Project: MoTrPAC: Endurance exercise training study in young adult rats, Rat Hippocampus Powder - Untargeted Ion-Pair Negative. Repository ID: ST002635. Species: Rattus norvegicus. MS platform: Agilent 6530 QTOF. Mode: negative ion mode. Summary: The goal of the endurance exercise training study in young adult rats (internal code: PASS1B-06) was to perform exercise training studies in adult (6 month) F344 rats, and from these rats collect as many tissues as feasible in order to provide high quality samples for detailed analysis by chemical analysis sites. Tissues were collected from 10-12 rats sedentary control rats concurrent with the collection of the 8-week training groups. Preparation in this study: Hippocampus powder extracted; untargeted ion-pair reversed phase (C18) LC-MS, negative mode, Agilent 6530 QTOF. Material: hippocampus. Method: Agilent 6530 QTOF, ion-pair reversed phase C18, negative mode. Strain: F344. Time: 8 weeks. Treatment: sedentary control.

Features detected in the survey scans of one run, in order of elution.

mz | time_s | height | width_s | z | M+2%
516.041 | 410 | 4.0e3 | 8 | - | -
995.135 | 410 | 3.3e3 | 5 | 1 | 37
851.119 | 410 | 2.9e3 | 4 | - | -
1099.129 | 410 | 2.9e3 | 5 | 1 | -
1084.166 | 410 | 2.5e3 | 8 | 1 | -
588.087 | 410 | 2.5e3 | 7 | - | -
448.072 | 410 | 2.4e3 | 4 | - | -
1154.188 | 410 | 2.1e3 | 6 | - | -
921.097 | 410 | 2.0e3 | 7 | - | -
679.107 | 410 | 2.0e3 | 7 | - | -
1180.185 | 410 | 2.0e3 | 4 | - | -
1192.144 | 410 | 1.8e3 | 6 | - | -
1020.125 | 410 | 1.7e3 | 6 | - | -
534.012 | 410 | 1.4e3 | 4 | - | -
847.101 | 410 | 1.2e3 | 5 | - | -
448.018 | 410 | 1.1e3 | 4 | - | -
427.984 | 410 | 9.2e2 | 7 | - | -
1114.236 | 411 | 4.0e3 | 4 | - | -
895.170 | 411 | 3.1e3 | 6 | - | -
1130.201 | 411 | 3.1e3 | 6 | 1 | 47
1170.160 | 411 | 2.9e3 | 6 | 1 | 91
841.094 | 411 | 2.9e3 | 6 | - | -
691.062 | 411 | 2.0e3 | 8 | - | -
1183.258 | 411 | 1.7e3 | 6 | - | -
1190.258 | 411 | 1.7e3 | 7 | 2 | -
410.061 | 411 | 1.6e3 | 6 | - | -
288.066 | 411 | 1.6e3 | 8 | - | -
1059.177 | 411 | 1.6e3 | 10 | - | -
1148.176 | 411 | 1.5e3 | 5 | - | -
843.093 | 411 | 1.5e3 | 7 | - | -
580.121 | 411 | 1.5e3 | 5 | - | -
865.074 | 411 | 1.1e3 | 6 | - | -
1179.256 | 411 | 9.3e2 | 5 | - | -
1040.200 | 412 | 3.4e3 | 6 | 1 | -
1170.781 | 412 | 3.0e3 | 5 | 2 | -
1000.141 | 412 | 3.0e3 | 7 | - | -
1133.761 | 412 | 2.5e3 | 3 | - | -
128.035 | 412 | 2.0e3 | 7 | - | -
143.046 | 412 | 1.9e3 | 9 | - | -
325.991 | 412 | 1.9e3 | 8 | - | -
1116.226 | 412 | 1.8e3 | 4 | - | -
1160.295 | 412 | 1.8e3 | 5 | 1 | -
1181.769 | 412 | 1.7e3 | 4 | - | -
1152.742 | 412 | 1.7e3 | 6 | - | -
1096.121 | 412 | 1.6e3 | 7 | - | -
805.142 | 412 | 1.6e3 | 9 | - | -
1172.283 | 412 | 1.6e3 | 5 | - | -
254.078 | 412 | 1.6e3 | 6 | - | -
1056.168 | 412 | 1.5e3 | 8 | - | -
1144.747 | 412 | 1.5e3 | 4 | 1 | -
739.042 | 412 | 1.4e3 | 6 | - | -
1066.223 | 412 | 1.3e3 | 7 | - | -
1135.255 | 412 | 1.2e3 | 5 | - | -
738.041 | 412 | 1.2e3 | 7 | - | -
508.101 | 412 | 1.2e3 | 10 | - | -
1182.181 | 412 | 1.1e3 | 9 | - | -
767.059 | 412 | 9.9e2 | 8 | - | -
498.102 | 413 | 4.2e3 | 6 | - | -
191.020 | 413 | 3.9e3 | 7 | - | -
1159.791 | 413 | 2.6e3 | 4 | - | -
324.087 | 413 | 1.9e3 | 14 | - | -
666.076 | 413 | 1.8e3 | 7 | - | -
1141.758 | 413 | 1.7e3 | 4 | - | -
741.037 | 413 | 1.4e3 | 8 | - | -
330.057 | 413 | 1.3e3 | 13 | - | -
520.093 | 413 | 1.1e3 | 8 | - | -
747.133 | 414 | 4.3e3 | 7 | 1 | -
612.063 | 414 | 3.5e3 | 8 | - | -
1037.197 | 414 | 3.0e3 | 8 | 1 | 33
1098.178 | 414 | 2.9e3 | 6 | 1 | -
999.145 | 414 | 2.2e3 | 8 | - | -
129.021 | 414 | 2.0e3 | 6 | - | -
1092.168 | 414 | 2.0e3 | 7 | 1 | -
160.007 | 414 | 1.5e3 | 6 | - | -
495.084 | 414 | 1.4e3 | 5 | - | -
1135.119 | 414 | 1.3e3 | 8 | - | -
803.053 | 414 | 1.3e3 | 7 | - | -
667.079 | 414 | 1.2e3 | 5 | - | -
361.997 | 414 | 1.2e3 | 13 | - | -
1190.151 | 414 | 1.2e3 | 10 | - | -
498.056 | 414 | 9.8e2 | 15 | - | -
867.090 | 415 | 4.1e3 | 13 | - | -
730.112 | 415 | 2.7e3 | 12 | 1 | 29
785.082 | 415 | 2.7e3 | 10 | 1 | -
538.024 | 415 | 2.5e3 | 13 | - | -
473.988 | 415 | 1.8e3 | 9 | - | -
1188.192 | 415 | 1.5e3 | 7 | - | -
1132.121 | 415 | 1.1e3 | 8 | - | -
1069.086 | 415 | 1.1e3 | 9 | - | -
897.074 | 416 | 3.9e3 | 9 | - | -
903.092 | 416 | 3.5e3 | 9 | - | -
672.002 | 416 | 3.3e3 | 9 | - | -
552.043 | 416 | 3.2e3 | 9 | - | -
935.111 | 416 | 1.8e3 | 6 | - | -
1070.181 | 416 | 1.7e3 | 7 | - | -
1075.105 | 416 | 1.7e3 | 8 | - | -
629.115 | 416 | 1.7e3 | 10 | - | -
937.028 | 416 | 1.6e3 | 9 | - | -
963.111 | 416 | 1.6e3 | 10 | - | -
1054.210 | 416 | 1.4e3 | 4 | - | -
628.029 | 416 | 1.4e3 | 8 | - | -
936.196 | 416 | 1.3e3 | 10 | - | -
650.023 | 416 | 1.3e3 | 5 | - | -
995.050 | 416 | 1.3e3 | 7 | - | -
861.075 | 416 | 1.2e3 | 13 | - | -
1091.073 | 416 | 1.1e3 | 9 | - | -
667.130 | 416 | 9.9e2 | 7 | - | -
621.147 | 416 | 9.9e2 | 9 | - | -
329.061 | 417 | 2.9e3 | 11 | - | -
448.112 | 417 | 2.6e3 | 7 | - | -
957.095 | 417 | 2.5e3 | 8 | - | -
746.039 | 417 | 2.4e3 | 9 | - | -
356.953 | 417 | 2.1e3 | 9 | - | -
617.182 | 417 | 2.0e3 | 7 | - | -
875.088 | 417 | 1.9e3 | 9 | - | -
740.026 | 417 | 1.5e3 | 6 | - | -
304.981 | 417 | 1.5e3 | 9 | - | -
1143.041 | 417 | 1.4e3 | 5 | - | -
873.996 | 417 | 1.3e3 | 9 | - | -
695.088 | 417 | 1.2e3 | 9 | - | -
865.996 | 417 | 1.1e3 | 10 | - | -
665.986 | 417 | 1.0e3 | 8 | - | -
768.021 | 417 | 9.9e2 | 9 | - | -
915.046 | 417 | 9.6e2 | 5 | - | -
869.089 | 417 | 9.3e2 | 6 | - | -
456.018 | 418 | 2.7e3 | 12 | - | -
813.975 | 418 | 2.2e3 | 8 | - | -
634.046 | 418 | 2.2e3 | 10 | 1 | -
771.111 | 418 | 2.1e3 | 9 | - | -
1001.067 | 418 | 2.0e3 | 8 | - | -
596.903 | 418 | 1.8e3 | 11 | - | -
372.918 | 418 | 1.8e3 | 6 | - | -
1031.050 | 418 | 1.7e3 | 8 | - | -
178.885 | 418 | 1.7e3 | 27 | - | -
378.935 | 418 | 1.6e3 | 11 | - | -
316.098 | 418 | 1.5e3 | 10 | - | -
753.180 | 418 | 1.4e3 | 13 | - | -
835.960 | 418 | 1.4e3 | 9 | - | -
719.957 | 418 | 1.3e3 | 7 | - | -
550.949 | 418 | 1.3e3 | 11 | - | -
889.077 | 418 | 1.3e3 | 11 | - | -
730.878 | 418 | 1.2e3 | 6 | - | -
524.865 | 418 | 1.1e3 | 9 | - | -
283.000 | 418 | 1.1e3 | 9 | - | -
1129.025 | 418 | 1.1e3 | 7 | - | -
807.064 | 418 | 9.8e2 | 10 | - | -
568.009 | 419 | 4.1e3 | 9 | - | -
446.097 | 419 | 3.3e3 | 14 | 1 | -
1015.086 | 419 | 3.0e3 | 8 | 1 | -
490.928 | 419 | 2.6e3 | 11 | - | -
680.001 | 419 | 2.2e3 | 8 | - | -
484.911 | 419 | 2.0e3 | 8 | - | -
805.979 | 419 | 1.9e3 | 8 | - | -
1009.064 | 419 | 1.8e3 | 8 | - | -
288.120 | 419 | 1.8e3 | 8 | - | -
1037.070 | 419 | 1.6e3 | 8 | - | -
416.976 | 419 | 1.6e3 | 10 | - | -
979.085 | 419 | 1.4e3 | 6 | - | -
1149.062 | 419 | 1.4e3 | 10 | - | -
919.062 | 419 | 1.4e3 | 8 | - | -
1007.973 | 419 | 1.2e3 | 6 | - | -
1113.060 | 419 | 1.2e3 | 8 | - | -
1067.913 | 419 | 1.1e3 | 7 | - | -
1081.928 | 419 | 1.1e3 | 7 | - | -
904.096 | 419 | 1.1e3 | 7 | - | -
1135.052 | 419 | 1.0e3 | 8 | - | -
693.983 | 419 | 1.0e3 | 11 | - | -
853.938 | 419 | 9.6e2 | 7 | - | -
864.080 | 419 | 9.4e2 | 8 | - | -
819.994 | 420 | 2.5e3 | 9 | - | -
560.010 | 420 | 2.1e3 | 12 | - | -
701.985 | 420 | 1.9e3 | 8 | - | -
708.001 | 420 | 1.9e3 | 11 | - | -
791.100 | 420 | 1.6e3 | 10 | - | -
618.887 | 420 | 1.5e3 | 7 | - | -
933.936 | 420 | 1.5e3 | 9 | - | -
947.950 | 420 | 1.4e3 | 9 | - | -
799.959 | 420 | 1.3e3 | 8 | - | -
752.859 | 420 | 1.2e3 | 9 | - | -
1017.032 | 420 | 9.7e2 | 9 | - | -
506.894 | 421 | 1.5e3 | 10 | - | -
917.969 | 421 | 1.3e3 | 7 | - | -
953.974 | 421 | 1.3e3 | 10 | - | -
448.018 | 421 | 1.1e3 | 9 | - | -
841.975 | 421 | 1.0e3 | 11 | - | -
1133.124 | 421 | 9.6e2 | 7 | - | -
589.991 | 422 | 2.4e3 | 11 | - | -
558.077 | 422 | 2.4e3 | 8 | - | -
244.960 | 422 | 1.9e3 | 10 | - | -
596.011 | 422 | 1.8e3 | 10 | - | -
624.903 | 422 | 1.5e3 | 10 | - | -
341.007 | 422 | 1.0e3 | 12 | - | -
939.955 | 422 | 1.0e3 | 7 | - | -
550.111 | 423 | 2.5e3 | 6 | - | -
610.889 | 423 | 1.2e3 | 6 | - | -
692.055 | 423 | 1.2e3 | 8 | - | -
572.094 | 423 | 1.1e3 | 5 | - | -
110.986 | 424 | 3.0e3 | 19 | - | -
512.910 | 424 | 1.3e3 | 11 | - | -
496.961 | 424 | 1.1e3 | 6 | - | -
362.987 | 424 | 1.0e3 | 7 | - | -
210.911 | 425 | 2.4e3 | 17 | - | -
476.909 | 425 | 1.1e3 | 9 | - | -
744.861 | 425 | 9.2e2 | 4 | - | -
672.260 | 427 | 2.0e3 | 6 | 1 | -
498.892 | 427 | 1.1e3 | 8 | - | -
894.049 | 428 | 2.9e3 | 9 | 1 | -
930.053 | 428 | 2.7e3 | 7 | 1 | -
347.105 | 428 | 2.1e3 | 7 | - | -
991.167 | 428 | 1.6e3 | 5 | - | -
914.106 | 428 | 1.4e3 | 6 | - | -
928.122 | 428 | 1.4e3 | 5 | - | -
1028.029 | 428 | 1.3e3 | 5 | - | -
1108.115 | 428 | 1.1e3 | 4 | - | -
969.186 | 429 | 4.1e3 | 8 | 1 | 23
908.074 | 429 | 2.6e3 | 5 | 1 | -
229.012 | 429 | 2.4e3 | 14 | - | -
1010.211 | 429 | 2.4e3 | 5 | 1 | -
818.060 | 429 | 2.2e3 | 10 | 1 | -
916.037 | 429 | 1.9e3 | 12 | - | -
563.039 | 429 | 1.9e3 | 12 | - | -
746.108 | 429 | 1.8e3 | 14 | - | -
468.129 | 429 | 1.8e3 | 6 | - | -
812.044 | 429 | 1.7e3 | 8 | - | -
1086.139 | 429 | 1.7e3 | 12 | 1 | -
1071.629 | 429 | 1.1e3 | 6 | 2 | -
832.099 | 429 | 1.0e3 | 6 | - | -
1138.622 | 429 | 9.4e2 | 7 | - | -
601.080 | 430 | 2.7e3 | 7 | 2 | -
652.047 | 430 | 2.0e3 | 8 | - | -
700.075 | 430 | 1.8e3 | 10 | - | -
699.080 | 430 | 1.4e3 | 11 | - | -
300.050 | 430 | 1.0e3 | 14 | - | -
319.042 | 430 | 9.4e2 | 9 | - | -
842.077 | 430 | 9.4e2 | 5 | - | -
982.151 | 431 | 2.3e3 | 10 | - | -
954.616 | 431 | 2.0e3 | 8 | 2 | -
328.937 | 431 | 1.5e3 | 19 | - | -
1023.619 | 431 | 1.3e3 | 7 | - | -
655.994 | 431 | 1.3e3 | 10 | - | -
718.021 | 431 | 1.3e3 | 11 | - | -
408.012 | 431 | 1.2e3 | 8 | - | -
962.597 | 431 | 9.5e2 | 8 | - | -
951.606 | 431 | 9.3e2 | 8 | - | -
638.024 | 432 | 3.7e3 | 12 | - | -
612.067 | 432 | 1.9e3 | 13 | 2 | -
578.027 | 432 | 1.5e3 | 10 | - | -
809.155 | 432 | 1.2e3 | 11 | - | -
576.030 | 433 | 3.5e3 | 11 | - | -
698.079 | 433 | 3.4e3 | 11 | - | -
1012.632 | 433 | 2.6e3 | 8 | 2 | -
748.082 | 433 | 1.4e3 | 13 | - | -
864.124 | 433 | 1.2e3 | 8 | - | -
826.107 | 433 | 1.1e3 | 12 | - | -
1017.973 | 434 | 3.8e3 | 5 | - | -
196.029 | 434 | 2.4e3 | 7 | - | -
1064.625 | 434 | 2.4e3 | 8 | - | -
1010.024 | 434 | 2.2e3 | 3 | - | -
1065.998 | 434 | 1.9e3 | 4 | - | -
940.007 | 434 | 1.6e3 | 5 | - | -
856.097 | 434 | 1.6e3 | 11 | - | -
802.025 | 434 | 1.5e3 | 14 | - | -
804.045 | 434 | 1.5e3 | 17 | - | -
900.059 | 434 | 1.2e3 | 13 | - | -
196.895 | 434 | 1.0e3 | 4 | - | -
798.027 | 434 | 9.6e2 | 10 | - | -
902.091 | 434 | 9.2e2 | 10 | - | -
720.054 | 435 | 3.9e3 | 13 | 1 | 36
1015.639 | 435 | 3.2e3 | 9 | 2 | -
726.041 | 435 | 2.7e3 | 7 | - | -
820.091 | 435 | 1.8e3 | 9 | - | -
952.138 | 435 | 1.7e3 | 5 | - | -
766.086 | 435 | 1.4e3 | 12 | - | -
880.031 | 435 | 1.3e3 | 11 | 1 | -
800.024 | 435 | 1.1e3 | 9 | - | -
674.337 | 435 | 9.6e2 | 8 | - | -
61.989 | 436 | 3.1e3 | 17 | - | -
508.108 | 436 | 1.5e3 | 6 | - | -
1141.108 | 436 | 1.5e3 | 8 | - | -
730.090 | 436 | 1.2e3 | 10 | - | -
259.023 | 437 | 3.6e3 | 10 | - | -
603.048 | 437 | 1.6e3 | 7 | - | -
420.021 | 437 | 1.4e3 | 7 | - | -
823.629 | 437 | 1.4e3 | 5 | 2 | -
566.104 | 437 | 1.3e3 | 8 | - | -
1127.091 | 438 | 2.4e3 | 9 | - | -
1023.100 | 438 | 2.2e3 | 7 | 1 | -
1105.108 | 438 | 2.0e3 | 9 | 1 | -
960.078 | 438 | 1.8e3 | 9 | - | -
1041.071 | 438 | 1.2e3 | 9 | 1 | 67
426.028 | 438 | 1.0e3 | 7 | - | -
1085.084 | 438 | 1.0e3 | 8 | - | -
1029.114 | 439 | 2.8e3 | 8 | 1 | -
604.056 | 439 | 2.2e3 | 8 | - | -
502.015 | 439 | 1.6e3 | 9 | - | -
1064.067 | 439 | 1.6e3 | 9 | - | -
667.078 | 439 | 1.5e3 | 9 | - | -
404.047 | 439 | 1.1e3 | 14 | - | -
1078.088 | 439 | 9.4e2 | 9 | - | -
519.051 | 440 | 3.9e3 | 6 | - | -
966.093 | 440 | 2.2e3 | 8 | 1 | -
358.946 | 440 | 1.7e3 | 8 | - | -
1092.110 | 440 | 9.3e2 | 5 | - | -
527.014 | 441 | 1.0e3 | 7 | - | -
603.001 | 441 | 1.0e3 | 10 | - | -
429.007 | 441 | 9.3e2 | 8 | - | -
426.032 | 442 | 1.5e3 | 12 | - | -
173.009 | 442 | 1.3e3 | 8 | - | -
1065.084 | 442 | 9.3e2 | 6 | - | -
381.009 | 443 | 1.2e3 | 8 | - | -
520.993 | 443 | 9.4e2 | 7 | - | -
422.997 | 444 | 1.7e3 | 11 | - | -
508.032 | 444 | 1.3e3 | 12 | - | -
119.948 | 444 | 1.3e3 | 10 | - | -
590.032 | 444 | 1.1e3 | 7 | - | -
724.011 | 444 | 1.0e3 | 7 | - | -
463.012 | 445 | 1.7e3 | 8 | - | -
132.924 | 445 | 1.5e3 | 7 | - | -
700.119 | 446 | 2.1e3 | 7 | 1 | -
217.003 | 446 | 1.1e3 | 18 | - | -
572.989 | 447 | 1.4e3 | 19 | - | -
892.117 | 448 | 9.6e2 | 8 | - | -
481.007 | 449 | 2.5e3 | 8 | - | -
229.012 | 449 | 2.4e3 | 11 | - | -
103.004 | 449 | 2.4e3 | 9 | - | -
1024.007 | 450 | 4.2e3 | 6 | - | -
552.064 | 450 | 1.9e3 | 11 | 1 | -
606.995 | 450 | 1.9e3 | 7 | - | -
459.029 | 450 | 1.8e3 | 8 | - | -
502.988 | 450 | 1.1e3 | 7 | - | -
601.106 | 450 | 1.0e3 | 7 | - | -
574.044 | 450 | 1.0e3 | 9 | - | -
763.020 | 450 | 9.6e2 | 6 | - | -
350.109 | 451 | 2.3e3 | 7 | - | -
572.092 | 451 | 1.1e3 | 7 | - | -
580.128 | 452 | 1.5e3 | 7 | - | -
550.112 | 452 | 1.3e3 | 4 | - | -
414.997 | 452 | 9.3e2 | 11 | - | -
452.975 | 452 | 9.3e2 | 7 | - | -
507.004 | 452 | 9.2e2 | 8 | - | -
281.082 | 453 | 1.8e3 | 8 | - | -
602.105 | 453 | 1.1e3 | 7 | - | -
578.992 | 453 | 1.0e3 | 16 | - | -
458.985 | 453 | 9.6e2 | 8 | - | -
187.981 | 455 | 2.1e3 | 11 | - | -
511.023 | 455 | 2.0e3 | 6 | - | -
346.296 | 455 | 1.0e3 | 19 | - | -
221.030 | 456 | 1.5e3 | 8 | - | -
630.989 | 456 | 1.1e3 | 15 | - | -
545.012 | 456 | 9.6e2 | 14 | - | -
490.987 | 457 | 1.4e3 | 19 | - | -
374.991 | 457 | 1.1e3 | 5 | - | -
574.972 | 457 | 1.0e3 | 6 | - | -
654.991 | 457 | 9.4e2 | 14 | - | -
473.028 | 457 | 9.3e2 | 8 | - | -
130.945 | 458 | 4.4e3 | 15 | - | -
214.182 | 458 | 1.3e3 | 21 | - | -
115.921 | 458 | 1.1e3 | 20 | - | -
116.929 | 459 | 3.8e3 | 13 | - | -
456.995 | 459 | 1.7e3 | 11 | - | -
587.002 | 459 | 1.6e3 | 16 | - | -
381.008 | 459 | 1.3e3 | 12 | - | -
469.029 | 459 | 1.2e3 | 13 | - | -
505.002 | 460 | 2.2e3 | 10 | - | -
580.984 | 460 | 1.3e3 | 13 | - | -
577.013 | 460 | 1.1e3 | 5 | - | -
372.170 | 460 | 9.4e2 | 16 | - | -
400.080 | 461 | 2.6e3 | 6 | - | -
682.136 | 461 | 1.9e3 | 7 | - | -
608.116 | 461 | 1.8e3 | 8 | - | -
498.986 | 461 | 1.4e3 | 18 | - | -
622.981 | 461 | 1.3e3 | 14 | - | -
498.053 | 461 | 1.2e3 | 6 | - | -
726.102 | 461 | 1.0e3 | 4 | - | -
662.986 | 461 | 9.8e2 | 13 | - | -
704.121 | 462 | 3.2e3 | 5 | 1 | -
660.107 | 462 | 2.9e3 | 8 | 1 | -
482.082 | 462 | 1.5e3 | 6 | - | -
684.999 | 462 | 1.3e3 | 11 | - | -
986.133 | 462 | 1.1e3 | 5 | - | -
476.069 | 462 | 1.1e3 | 8 | - | -
644.990 | 462 | 9.7e2 | 10 | - | -
585.044 | 463 | 4.1e3 | 7 | - | -
607.026 | 463 | 3.7e3 | 9 | - | -
489.040 | 463 | 2.5e3 | 7 | - | -
358.948 | 463 | 1.8e3 | 9 | - | -
867.056 | 463 | 1.8e3 | 7 | - | -
602.999 | 463 | 1.8e3 | 11 | - | -
59.015 | 463 | 1.6e3 | 17 | - | -
609.017 | 463 | 1.6e3 | 6 | - | -
303.032 | 463 | 1.5e3 | 8 | - | -
629.007 | 463 | 1.3e3 | 8 | - | -
494.200 | 463 | 1.2e3 | 7 | - | -
920.138 | 463 | 1.2e3 | 6 | - | -
605.974 | 463 | 1.0e3 | 8 | - | -
578.195 | 463 | 9.8e2 | 8 | - | -
541.034 | 464 | 3.9e3 | 6 | - | -
438.994 | 464 | 3.4e3 | 6 | - | -
520.997 | 464 | 2.4e3 | 8 | - | -
445.011 | 464 | 2.4e3 | 10 | - | -
